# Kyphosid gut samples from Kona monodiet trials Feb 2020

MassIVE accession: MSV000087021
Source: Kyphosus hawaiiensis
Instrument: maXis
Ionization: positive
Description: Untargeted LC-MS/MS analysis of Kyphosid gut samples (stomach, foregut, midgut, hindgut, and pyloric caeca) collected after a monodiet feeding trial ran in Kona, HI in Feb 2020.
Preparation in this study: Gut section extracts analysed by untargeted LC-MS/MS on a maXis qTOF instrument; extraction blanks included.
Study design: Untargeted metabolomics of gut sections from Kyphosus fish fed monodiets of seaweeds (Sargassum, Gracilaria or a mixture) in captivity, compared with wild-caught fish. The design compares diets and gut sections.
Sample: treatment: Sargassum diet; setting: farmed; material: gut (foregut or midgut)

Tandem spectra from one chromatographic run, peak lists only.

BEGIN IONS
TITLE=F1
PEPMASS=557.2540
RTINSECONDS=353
142.9389 19
538.3843 1
540.2683 2
557.2518 100
END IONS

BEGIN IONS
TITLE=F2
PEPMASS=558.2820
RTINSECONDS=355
142.9389 6
164.9194 1
538.3672 2
540.2689 1
556.2716 2
558.2846 100
END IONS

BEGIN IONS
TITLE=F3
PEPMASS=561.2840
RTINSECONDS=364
142.9388 14
144.9366 1
160.9502 1
561.2830 100
END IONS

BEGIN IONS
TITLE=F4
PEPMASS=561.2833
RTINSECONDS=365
142.9389 19
144.9364 1
160.9486 1
559.2604 1
561.2833 100
END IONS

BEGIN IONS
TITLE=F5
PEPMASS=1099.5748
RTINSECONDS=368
402.3458 3
559.2635 12
561.2847 44
562.2850 15
563.2825 6
1097.5615 21
1099.5760 100
END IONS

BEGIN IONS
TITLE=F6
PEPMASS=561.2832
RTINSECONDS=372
142.9382 42
144.9387 2
160.9509 2
441.3297 1
442.3331 1
559.2686 92
561.2823 100
END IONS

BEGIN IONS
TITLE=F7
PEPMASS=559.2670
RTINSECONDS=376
142.9390 54
164.9218 3
184.0737 7
437.2639 3
559.2682 100
END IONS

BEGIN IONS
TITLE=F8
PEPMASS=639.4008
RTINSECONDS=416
165.0912 11
203.1462 9
215.1444 12
221.1508 11
223.1476 9
549.3530 20
563.2255 9
623.4114 12
637.2318 13
639.4037 100
END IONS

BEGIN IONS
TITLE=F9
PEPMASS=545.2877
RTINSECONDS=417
142.9385 100
160.9515 4
545.2888 45
END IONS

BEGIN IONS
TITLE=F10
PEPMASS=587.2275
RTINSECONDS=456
482.2125 6
483.2189 16
484.2234 12
499.2134 5
511.2137 16
513.2170 5
527.2084 13
543.2430 10
544.2496 5
587.2288 100
END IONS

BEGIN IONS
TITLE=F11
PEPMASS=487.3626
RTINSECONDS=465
176.9927 10
313.2688 5
371.1717 4
487.3628 100
END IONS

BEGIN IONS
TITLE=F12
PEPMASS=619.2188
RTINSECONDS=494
393.9704 23
472.2254 43
474.2421 40
475.9930 26
477.9906 35
532.2097 56
534.2249 40
540.0067 100
558.0160 32
619.2177 32
END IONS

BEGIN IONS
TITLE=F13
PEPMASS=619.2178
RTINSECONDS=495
393.9694 29
472.2264 25
474.2394 35
475.9942 21
477.9887 39
532.2097 27
534.2254 33
540.0063 100
558.0176 40
619.2224 24
END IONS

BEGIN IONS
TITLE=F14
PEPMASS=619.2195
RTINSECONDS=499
393.9722 28
415.9732 15
455.9899 27
472.2238 14
475.9948 20
477.9899 42
532.2118 18
534.2292 19
540.0076 100
558.0180 31
END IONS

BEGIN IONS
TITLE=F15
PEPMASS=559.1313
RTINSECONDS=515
184.8923 5
198.9749 24
199.9793 4
216.9216 4
465.2361 45
466.2386 4
519.2444 5
533.2257 4
557.2834 23
559.1326 100
END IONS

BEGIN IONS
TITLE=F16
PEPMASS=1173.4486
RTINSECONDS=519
587.2295 63
588.2321 24
589.2445 100
590.2475 33
591.2510 5
END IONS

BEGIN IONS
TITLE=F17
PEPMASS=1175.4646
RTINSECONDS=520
587.2296 77
588.2332 31
589.2450 100
590.2483 36
591.2513 7
592.2540 1
END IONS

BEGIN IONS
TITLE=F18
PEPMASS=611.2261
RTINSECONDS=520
505.1972 6
533.1950 22
534.1970 6
535.2104 19
536.2142 7
537.2282 9
539.2374 7
609.2113 100
609.3387 20
611.2248 77
END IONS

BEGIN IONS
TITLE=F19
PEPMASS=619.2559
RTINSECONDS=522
393.9724 19
413.9783 15
415.9737 12
455.9902 16
475.9948 23
477.9898 36
540.0071 87
558.0156 28
587.2287 19
619.2554 100
END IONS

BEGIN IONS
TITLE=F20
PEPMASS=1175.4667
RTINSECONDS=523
587.2296 76
588.2325 32
589.2448 100
590.2474 37
591.2503 7
592.2583 1
END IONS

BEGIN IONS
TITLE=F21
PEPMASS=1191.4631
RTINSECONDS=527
587.2311 100
588.2309 36
589.2428 66
590.2476 25
591.2526 5
603.2253 11
604.2243 7
605.2370 40
606.2426 15
607.2529 5
END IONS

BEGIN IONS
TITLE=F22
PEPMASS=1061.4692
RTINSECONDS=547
529.2238 11
530.2287 5
531.2393 100
532.2425 37
533.2451 6
534.2566 1
END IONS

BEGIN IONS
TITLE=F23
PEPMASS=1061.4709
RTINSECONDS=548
529.2239 48
530.2280 25
531.2394 100
532.2429 30
533.2478 7
534.2491 2
END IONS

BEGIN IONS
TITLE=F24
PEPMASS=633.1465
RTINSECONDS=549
145.0512 3
184.8892 5
223.0623 2
284.8155 3
355.0685 2
361.0240 2
633.1500 100
END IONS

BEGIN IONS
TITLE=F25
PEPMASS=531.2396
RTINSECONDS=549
441.2072 4
442.2181 5
443.2234 4
456.2316 18
457.2360 9
458.2462 12
459.2513 7
501.2294 3
529.2247 100
531.2391 100
END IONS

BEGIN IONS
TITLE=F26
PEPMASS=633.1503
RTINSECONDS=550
145.0489 4
362.8521 3
633.1505 100
END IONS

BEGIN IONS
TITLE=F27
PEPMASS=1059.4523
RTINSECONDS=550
184.8868 1
529.2241 100
530.2296 32
531.2395 92
532.2448 30
533.2507 6
END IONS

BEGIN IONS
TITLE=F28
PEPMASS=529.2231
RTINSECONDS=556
184.8871 3
441.2099 4
442.2144 4
443.2176 3
456.2297 14
457.2372 10
458.2467 7
459.2473 3
503.2454 2
529.2233 100
END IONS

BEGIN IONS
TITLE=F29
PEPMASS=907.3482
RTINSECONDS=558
347.0942 1
515.2006 1
907.3501 100
END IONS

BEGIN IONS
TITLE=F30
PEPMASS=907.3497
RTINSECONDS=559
184.8889 2
284.8125 1
546.6420 1
907.3480 100
END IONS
